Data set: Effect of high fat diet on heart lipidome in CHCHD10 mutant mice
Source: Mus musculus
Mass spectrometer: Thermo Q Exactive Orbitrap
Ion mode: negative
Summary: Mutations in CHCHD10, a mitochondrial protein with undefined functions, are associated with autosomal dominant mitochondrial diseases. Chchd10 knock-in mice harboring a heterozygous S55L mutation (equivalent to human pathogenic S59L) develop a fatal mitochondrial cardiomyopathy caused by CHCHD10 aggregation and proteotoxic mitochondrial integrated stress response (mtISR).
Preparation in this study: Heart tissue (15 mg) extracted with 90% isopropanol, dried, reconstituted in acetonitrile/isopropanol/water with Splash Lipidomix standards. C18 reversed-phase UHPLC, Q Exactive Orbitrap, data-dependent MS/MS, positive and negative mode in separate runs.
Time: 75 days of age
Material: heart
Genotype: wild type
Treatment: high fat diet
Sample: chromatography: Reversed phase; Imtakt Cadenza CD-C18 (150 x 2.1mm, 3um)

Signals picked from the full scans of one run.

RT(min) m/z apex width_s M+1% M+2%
6.76 249.9783 8.9e4 51 - -
6.76 475.2462 8.6e4 7 23 -
6.76 235.9263 7.3e4 44 - -
6.76 607.3199 6.6e4 9 - -
6.76 485.3072 6.1e4 7 27 -
6.78 504.3102 7.7e5 9 26 5
6.78 548.3020 4.1e5 9 37 -
6.78 521.2831 1.3e5 8 32 34
6.78 572.2974 8.9e4 9 31 -
6.78 618.3399 8.3e4 8 37 -
6.78 531.3111 6.3e4 7 - -
6.80 571.3372 1.1e5 7 24 -
6.80 689.3236 8.0e4 13 - -
6.80 690.3246 8.0e4 8 33 -
6.80 543.3417 6.6e4 11 - -
6.80 494.3260 6.1e4 8 33 -
6.84 593.3411 1.8e5 8 - -
6.86 620.3591 5.4e5 9 34 7
6.87 480.3106 9.3e4 11 27 -
6.87 915.5849 6.9e4 9 53 -
6.87 671.3568 6.0e4 9 43 -
6.89 534.2609 3.9e5 9 25 -
6.89 566.2417 2.6e5 9 - -
6.89 580.3623 1.3e5 9 29 -
6.89 980.5346 7.8e4 8 52 -
6.89 931.6180 7.8e4 8 48 -
6.89 657.2379 7.2e4 11 - -
6.89 957.6325 6.9e4 6 35 -
6.89 583.2321 6.0e4 8 - -
6.91 572.2588 5.7e5 8 28 6
6.91 552.3677 5.2e5 9 28 10
6.91 895.5571 4.7e5 7 59 15
6.91 556.2431 2.6e5 9 21 -
6.91 520.2452 2.0e5 9 - -
6.91 640.2469 1.8e5 11 - -
6.91 634.2296 1.7e5 9 30 -
6.91 948.5953 1.6e5 6 53 -
6.91 970.5776 1.5e5 7 43 -
6.91 963.5432 1.4e5 6 49 -
6.91 596.2832 1.4e5 9 34 -
6.91 589.2509 1.3e5 11 41 -
6.91 588.2331 1.2e5 9 - -
6.91 537.2353 1.2e5 7 - -
6.91 577.2123 9.9e4 8 - -
6.91 624.2299 9.6e4 9 32 -
6.91 647.2801 7.8e4 9 46 -
6.91 656.2199 7.7e4 8 - -
6.91 911.5310 7.3e4 7 39 -
6.91 702.2167 6.8e4 9 - -
6.91 583.3792 6.5e4 6 - -
6.91 578.2150 6.2e4 6 47 -
6.93 579.2922 3.0e5 9 26 7
6.93 536.2084 1.9e5 8 22 27
6.93 494.2425 1.9e5 11 26 32
6.93 581.2046 8.7e4 9 48 -
6.93 993.5338 7.7e4 6 - -
6.93 922.6305 6.7e4 8 - -
6.93 956.1215 6.5e4 6 - -
6.93 1015.5170 6.4e4 7 - -
7.01 647.3512 3.0e5 9 35 9
7.01 283.2645 1.6e5 11 23 -
7.01 472.3650 1.1e5 9 27 -
7.01 921.5729 8.6e4 8 58 -
7.03 574.3174 6.1e5 11 35 5
7.03 547.2988 1.4e5 11 - -
7.03 899.5911 1.3e5 7 42 -
7.03 625.3136 7.4e4 9 - -
7.05 582.2591 1.8e5 9 28 -
7.05 646.3755 1.5e5 8 41 -
7.05 666.2627 1.4e5 9 26 -
7.05 534.2821 1.1e5 8 28 -
7.05 562.2273 7.2e4 19 41 44
7.07 547.2779 5.1e5 8 28 -
7.07 598.2746 3.9e5 8 25 6
7.07 925.6073 2.5e5 7 53 18
7.07 560.2770 2.4e5 8 24 -
7.07 947.5886 2.1e5 7 - -
7.07 592.2580 1.5e5 8 23 -
7.07 546.2610 1.4e5 8 - -
7.07 615.2662 1.2e5 8 24 -
7.07 520.2591 1.2e5 8 - -
7.07 438.3010 1.1e5 8 27 -
7.07 614.2484 9.7e4 8 - -
7.07 660.2458 8.8e4 8 30 -
7.07 563.2513 7.1e4 8 - -
7.09 309.2802 5.0e5 10 24 -
7.09 498.3806 4.3e5 8 27 5
7.09 566.3684 1.3e5 10 35 -
7.15 271.2283 6.4e5 8 19 2
7.15 492.3104 8.9e4 12 30 -
7.15 985.6649 7.2e4 7 66 19
7.17 508.3412 1.2e5 8 31 -
7.17 339.2155 7.3e4 7 - -
7.19 636.3508 4.0e5 10 33 6
7.19 585.3530 2.3e5 10 32 7
7.19 704.3385 1.3e5 10 32 10
7.19 620.3351 1.0e5 10 - -
7.19 558.3345 9.0e4 10 36 36
7.19 653.3422 7.0e4 8 25 -
7.21 550.3180 7.3e5 7 27 4
7.21 523.2988 2.2e5 9 - -
7.21 464.3169 1.2e5 9 29 -
7.21 525.2949 8.3e4 7 - -
7.23 487.3221 8.7e4 10 31 -
7.23 533.3277 7.4e4 9 32 -
7.25 437.2685 6.9e4 13 26 -
7.27 594.3792 3.4e5 10 33 7
7.29 516.3913 1.1e5 12 30 -
7.31 626.3491 1.6e5 10 35 -
7.31 335.2962 9.7e4 10 - -
7.31 327.2910 9.5e4 11 19 -
7.31 524.3963 8.9e4 10 33 -
7.33 488.3152 1.2e5 14 - -
7.39 549.3138 1.3e5 8 - -
7.41 653.3419 4.2e5 19 - -
7.41 576.3327 3.6e5 7 30 -
7.41 721.3290 1.8e5 5 - -
7.41 382.2214 1.5e5 5 - -
7.41 788.2991 9.7e4 4 - -
7.41 694.3079 8.8e4 9 - -
7.41 705.3110 8.1e4 5 - -
7.43 652.3240 5.6e5 15 - -
7.43 1176.7002 3.3e5 14 - -
7.43 705.3410 3.2e5 19 - -
7.43 608.3563 2.8e5 8 34 -
7.43 365.2308 2.6e5 7 - -
7.43 450.2993 2.3e5 9 - -
7.43 699.3244 1.9e5 15 - -
7.43 820.6084 1.5e5 6 - -
7.43 1149.6850 1.3e5 15 - -
7.43 781.2732 1.1e5 9 - -
7.43 755.2967 8.8e4 16 - -
7.43 1295.6888 8.8e4 5 - -
7.45 1227.7009 4.0e5 13 70 -
7.45 1143.6956 3.2e5 13 66 19
7.45 513.3376 2.7e5 8 50 -
7.45 627.3281 2.1e5 9 - -
7.45 1190.6434 1.9e5 7 71 -
7.45 1211.6849 1.7e5 12 77 -
7.45 709.4415 1.6e5 7 - -
7.47 1175.6864 2.5e5 12 - -
7.47 568.7241 2.1e5 7 - -
7.47 612.3885 1.9e5 12 - -
7.47 691.0011 1.7e5 24 - -
7.49 1003.6734 5.8e5 9 58 30
7.49 1081.6967 4.1e5 10 53 45
7.49 1221.6821 2.8e5 10 69 -
7.49 283.2640 2.4e5 8 - -
7.49 1177.7032 2.4e5 13 - -
7.49 568.0110 2.2e5 9 26 -
7.49 1243.6738 1.9e5 12 - -
7.49 668.2874 1.4e5 14 - -
7.49 1259.6362 1.2e5 7 - -
7.49 1527.0341 1.2e5 7 151 -
7.49 524.2785 7.7e4 14 - -
7.49 727.3379 7.6e4 13 - -
7.51 1108.7159 7.1e5 13 81 37
7.51 1465.9692 4.1e5 168 49 -
7.51 271.2280 2.8e5 9 - -
7.51 667.3756 2.2e5 8 - -
7.51 682.3417 1.9e5 14 27 -
7.51 1071.6605 1.2e5 7 - -
7.53 621.3365 5.0e5 16 25 -
7.53 698.3204 4.8e5 15 - -
7.53 511.3042 1.4e5 10 - -
7.55 713.2843 3.5e5 14 - -
7.55 638.3548 3.2e5 15 - -
7.55 736.2766 1.0e5 8 - -
7.55 611.3682 1.0e5 12 - -
7.55 1229.7028 8.6e4 6 - -
7.55 1084.6992 7.4e4 10 - -
7.55 1151.6868 7.3e4 12 - -
7.57 714.2928 3.0e5 14 - -
7.57 506.3250 3.0e5 7 29 -
7.57 716.2922 2.7e5 15 46 39
7.57 587.3573 2.1e5 14 - -
7.57 1244.6859 1.5e5 15 56 -
7.57 1289.6695 1.1e5 6 - -
7.57 1178.7048 1.1e5 6 - -
7.57 236.1052 8.9e4 16 - -
7.57 706.3433 6.1e4 17 - -
7.59 688.3212 3.0e5 19 35 -
7.59 626.3204 2.9e5 9 - -
7.59 654.3448 1.3e5 9 - -
7.59 1295.6899 9.0e4 8 - -
7.59 628.3179 8.4e4 9 - -
7.59 1117.7418 7.9e4 6 - -
7.59 656.3768 7.7e4 17 - -
7.59 782.2801 7.1e4 7 - -
7.59 738.2763 6.6e4 7 - -
7.61 647.3501 6.4e5 12 36 8
7.61 772.3248 2.7e5 9 23 -
7.61 720.3108 2.3e5 13 - -
7.61 766.3083 1.7e5 10 42 20
7.61 721.3280 1.7e5 9 29 -
7.61 756.3086 1.4e5 9 - -
7.61 662.3648 7.5e4 6 - -
7.61 1193.6965 6.7e4 4 - -
7.61 669.3156 6.5e4 7 - -
7.61 643.3124 6.3e4 7 - -
